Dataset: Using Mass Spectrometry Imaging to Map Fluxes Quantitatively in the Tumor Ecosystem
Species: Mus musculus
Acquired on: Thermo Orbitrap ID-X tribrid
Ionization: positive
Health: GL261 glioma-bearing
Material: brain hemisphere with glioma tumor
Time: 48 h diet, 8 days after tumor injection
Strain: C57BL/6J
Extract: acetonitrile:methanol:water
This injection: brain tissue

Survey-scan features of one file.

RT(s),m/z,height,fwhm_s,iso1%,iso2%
438,124.087,9.3e3,9,-,-
438,331.083,8.4e3,9,-,-
438,396.861,7.8e3,13,-,-
438,103.075,7.7e3,17,-,-
438,328.073,6.5e3,17,-,-
438,115.061,5.0e3,19,-,-
438,120.966,5.0e3,17,-,-
438,760.585,4.9e3,9,-,-
438,519.869,4.8e3,15,-,-
438,326.066,4.7e3,15,-,-
438,248.088,4.0e3,11,-,-
440,147.121,6.5e4,11,-,-
440,256.928,1.7e4,13,-,-
440,86.096,9.9e3,17,-,-
440,220.003,7.8e3,19,-,-
440,89.115,6.3e3,11,-,-
440,276.144,5.7e3,132,-,-
440,439.903,4.9e3,22,-,-
440,189.123,4.6e3,26,-,-
440,343.012,4.5e3,18,-,-
440,192.032,4.4e3,11,-,-
442,87.044,5.4e4,17,-,-
442,148.124,5.3e4,11,-,-
442,233.113,4.5e4,9,12,-
442,338.076,3.5e4,11,-,-
442,120.066,2.5e4,30,-,-
442,341.086,2.2e4,7,-,-
442,149.064,1.6e4,11,-,-
442,102.055,1.3e4,9,-,-
442,106.077,1.3e4,15,-,-
442,314.111,1.2e4,17,-,-
442,85.048,1.1e4,13,-,-
442,87.063,1.1e4,11,-,-
442,88.076,8.2e3,17,-,-
442,315.114,7.8e3,24,-,-
442,278.910,6.8e3,19,-,-
442,522.203,6.5e3,21,-,-
442,118.065,5.4e3,37,-,-
442,80.024,3.5e3,13,-,-
442,337.153,3.0e3,15,-,-
